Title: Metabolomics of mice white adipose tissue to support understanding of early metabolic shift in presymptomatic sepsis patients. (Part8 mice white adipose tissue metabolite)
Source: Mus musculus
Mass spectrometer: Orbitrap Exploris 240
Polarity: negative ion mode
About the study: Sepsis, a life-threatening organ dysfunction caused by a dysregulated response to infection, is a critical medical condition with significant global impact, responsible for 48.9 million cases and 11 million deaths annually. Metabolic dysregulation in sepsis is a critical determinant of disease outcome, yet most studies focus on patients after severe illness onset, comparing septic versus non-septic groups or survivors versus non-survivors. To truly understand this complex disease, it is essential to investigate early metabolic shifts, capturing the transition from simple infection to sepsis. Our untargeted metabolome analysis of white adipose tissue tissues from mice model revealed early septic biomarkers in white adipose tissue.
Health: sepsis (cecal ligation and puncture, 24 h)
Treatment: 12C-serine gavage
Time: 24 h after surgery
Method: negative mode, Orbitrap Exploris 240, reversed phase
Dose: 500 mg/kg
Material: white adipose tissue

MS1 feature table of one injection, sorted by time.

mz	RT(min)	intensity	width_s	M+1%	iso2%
220.855	1.23	7.1e4	4	-	-
176.979	1.23	6.7e4	3	-	-
331.914	1.23	6.4e4	3	-	-
217.030	1.23	6.1e4	3	-	-
323.979	1.23	6.0e4	3	-	-
239.911	1.23	4.7e4	3	-	-
251.002	1.23	4.4e4	3	-	-
326.927	1.23	4.1e4	3	-	-
337.903	1.23	4.0e4	3	-	-
385.901	1.23	3.9e4	3	-	-
275.942	1.23	3.8e4	3	-	-
174.829	1.23	3.6e4	20	-	-
128.035	1.23	3.5e4	4	-	-
161.046	1.23	3.5e4	10	-	-
277.939	1.23	3.0e4	3	-	-
364.899	1.23	2.7e4	3	-	-
328.923	1.23	2.7e4	3	-	-
379.682	1.24	1.2e5	3	-	-
262.769	1.24	1.2e5	3	-	-
344.713	1.24	1.0e5	2	-	-
433.831	1.24	9.3e4	3	-	-
260.772	1.24	8.8e4	3	-	-
269.941	1.24	8.4e4	3	-	-
279.797	1.24	7.9e4	2	-	-
256.772	1.24	7.8e4	2	-	-
264.767	1.24	7.1e4	3	-	-
119.035	1.24	4.6e4	3	-	-
250.782	1.24	4.4e4	3	-	-
285.752	1.24	4.0e4	3	-	-
183.879	1.24	3.4e4	3	-	-
71.014	1.24	3.2e4	3	-	-
345.889	1.24	3.2e4	3	-	-
262.857	1.24	3.0e4	5	-	-
307.804	1.25	1.2e5	4	-	-
262.806	1.25	1.0e5	4	-	-
249.808	1.25	8.4e4	5	-	-
381.679	1.25	8.2e4	3	-	-
397.853	1.25	6.9e4	3	-	-
349.755	1.25	4.8e4	3	-	-
347.757	1.25	4.8e4	4	-	-
269.781	1.25	3.9e4	3	-	-
151.914	1.25	3.2e4	4	-	-
264.804	1.25	2.9e4	4	-	-
279.809	1.26	7.7e4	3	-	-
174.865	1.26	4.9e4	6	-	-
309.802	1.26	4.1e4	3	-	-
301.770	1.26	3.4e4	3	-	-
119.907	1.26	2.9e4	6	-	-
182.897	1.28	8.0e4	8	-	-
183.848	1.29	1.2e5	8	-	-
223.840	1.29	5.0e4	12	-	-
316.801	1.29	3.7e4	7	-	-
240.855	1.29	3.7e4	7	-	-
217.851	1.29	3.2e4	9	-	-
267.848	1.30	6.4e4	10	-	-
216.870	1.30	5.7e4	10	-	-
238.858	1.30	5.2e4	6	-	-
160.893	1.30	4.3e4	7	-	-
232.764	1.30	4.1e4	6	-	-
131.083	1.30	4.1e4	3	-	-
156.895	1.30	3.4e4	8	-	-
318.799	1.30	3.1e4	4	-	-
230.766	1.30	2.9e4	4	-	-
234.761	1.31	3.8e4	4	-	-
128.871	1.31	3.6e4	7	-	-
199.899	1.32	1.5e5	7	-	-
143.884	1.32	1.3e5	11	-	-
275.907	1.32	1.2e5	4	-	-
153.912	1.32	1.1e5	7	-	-
145.881	1.32	8.7e4	11	-	-
223.902	1.32	8.4e4	6	-	-
133.907	1.32	8.3e4	8	-	-
283.856	1.32	7.0e4	7	-	-
162.893	1.32	5.4e4	6	-	-
265.890	1.32	5.1e4	4	-	-
293.885	1.32	4.7e4	6	-	-
191.867	1.32	4.6e4	7	-	-
309.887	1.32	3.6e4	3	-	-
314.736	1.32	3.4e4	5	-	-
240.872	1.32	3.3e4	7	-	-
159.894	1.32	3.3e4	9	-	-
220.845	1.32	3.2e4	10	-	-
255.861	1.32	3.0e4	6	-	-
186.853	1.32	2.7e4	3	-	-
238.875	1.33	9.0e4	6	-	-
148.879	1.33	6.7e4	7	-	-
91.912	1.33	5.4e4	7	-	-
285.853	1.33	4.8e4	6	-	-
155.910	1.33	3.7e4	6	-	-
210.879	1.33	3.3e4	9	-	-
242.888	1.33	3.2e4	6	-	-
185.022	1.35	7.3e4	4	-	-
169.907	1.35	4.4e4	9	-	-
352.854	1.35	4.0e4	8	-	-
123.902	1.36	1.4e5	8	-	-
155.884	1.36	1.0e5	2	-	-
100.934	1.36	1.0e5	5	-	-
177.933	1.36	8.3e4	5	-	-
253.879	1.36	7.9e4	3	-	-
157.881	1.36	7.8e4	2	-	-
293.921	1.36	7.8e4	2	-	-
251.882	1.36	7.7e4	2	-	-
185.894	1.36	5.3e4	4	-	-
240.908	1.36	4.8e4	2	-	-
227.931	1.37	1.2e5	4	-	-
256.059	1.37	9.2e4	3	-	-
102.934	1.37	8.3e4	31	-	-
110.976	1.37	7.6e4	2	-	-
496.790	1.37	6.0e4	5	35	-
337.888	1.37	5.7e4	3	-	-
147.939	1.37	3.2e4	14	-	-
526.816	1.37	3.0e4	5	-	-
493.819	1.37	2.9e4	3	-	-
480.846	1.37	2.7e4	3	-	-
339.838	1.38	1.4e5	4	-	-
161.004	1.38	1.4e5	3	-	-
190.077	1.38	1.3e5	3	-	-
207.009	1.38	1.3e5	3	-	-
481.818	1.38	1.1e5	4	-	-
159.869	1.38	9.6e4	12	-	-
157.037	1.38	9.5e4	3	-	-
98.907	1.38	7.4e4	5	-	-
264.925	1.38	6.4e4	3	-	-
227.004	1.38	6.3e4	3	-	-
471.789	1.38	6.2e4	4	-	-
138.860	1.38	6.2e4	10	-	-
341.835	1.38	5.3e4	4	-	-
118.993	1.38	5.2e4	5	-	-
371.926	1.38	4.6e4	3	-	-
261.926	1.38	4.4e4	4	-	-
262.924	1.38	4.2e4	3	-	-
325.859	1.38	4.1e4	3	-	-
300.040	1.38	3.7e4	3	-	-
483.819	1.38	3.7e4	3	-	-
229.937	1.38	3.7e4	6	-	-
473.787	1.38	3.5e4	3	-	-
258.927	1.38	3.3e4	3	-	-
311.843	1.38	3.2e4	4	-	-
348.895	1.38	3.1e4	3	-	-
416.847	1.38	3.0e4	5	-	-
131.952	1.38	2.9e4	4	-	-
159.946	1.38	2.7e4	4	-	-
349.868	1.39	1.3e5	4	-	-
138.907	1.39	9.8e4	5	-	-
92.920	1.39	8.3e4	3	-	-
338.859	1.39	7.8e4	11	-	-
315.085	1.39	7.5e4	3	-	-
162.983	1.39	7.5e4	6	-	-
188.941	1.39	6.2e4	5	-	-
360.082	1.39	5.5e4	2	-	-
246.955	1.39	5.1e4	3	-	-
199.936	1.39	4.5e4	12	-	-
130.875	1.39	3.6e4	5	-	-
297.042	1.39	3.6e4	3	-	-
150.983	1.39	3.0e4	14	-	-
321.873	1.39	2.8e4	8	-	-
266.927	1.39	2.8e4	3	-	-
166.833	1.40	3.9e4	5	-	-
210.950	1.40	3.7e4	21	-	-
228.960	1.40	3.3e4	11	-	-
206.103	1.40	3.2e4	3	-	-
124.886	1.40	3.0e4	4	-	-
183.848	1.41	1.2e5	6	-	-
189.858	1.41	1.2e5	5	-	-
168.836	1.41	1.1e5	17	-	-
256.955	1.41	1.1e5	8	-	-
172.830	1.41	9.7e4	16	12	-
344.866	1.41	9.3e4	44	-	-
153.900	1.41	6.3e4	5	-	-
334.838	1.41	6.1e4	18	25	51
238.858	1.41	5.8e4	5	-	-
197.890	1.41	5.7e4	6	-	-
149.887	1.41	4.7e4	5	-	-
210.884	1.41	4.4e4	10	-	-
240.855	1.41	4.1e4	5	-	-
193.877	1.41	3.7e4	7	-	-
212.882	1.41	3.3e4	15	-	-
163.929	1.41	2.8e4	5	-	-
237.924	1.42	4.8e4	3	-	-
254.976	1.42	4.5e4	2	-	-
255.840	1.42	3.9e4	3	-	-
248.887	1.42	3.7e4	5	-	-
257.819	1.44	1.1e5	9	-	-
343.995	1.44	7.5e4	18	16	-
259.816	1.44	4.0e4	10	-	-
253.843	1.44	3.4e4	3	-	-
229.892	1.44	3.3e4	3	-	-
232.764	1.45	3.6e4	8	-	-
230.766	1.45	2.9e4	5	-	-
234.761	1.46	2.7e4	12	-	-
255.822	1.47	1.0e5	10	-	-
346.944	1.47	3.8e4	3	-	-
344.947	1.48	6.3e4	3	-	-
354.976	1.48	3.4e4	3	-	-
189.870	1.49	1.4e5	8	-	-
213.873	1.49	1.2e5	40	-	-
165.844	1.49	1.1e5	8	-	-
143.884	1.49	9.0e4	9	-	-
230.843	1.49	5.7e4	7	-	-
203.844	1.49	5.3e4	8	-	-
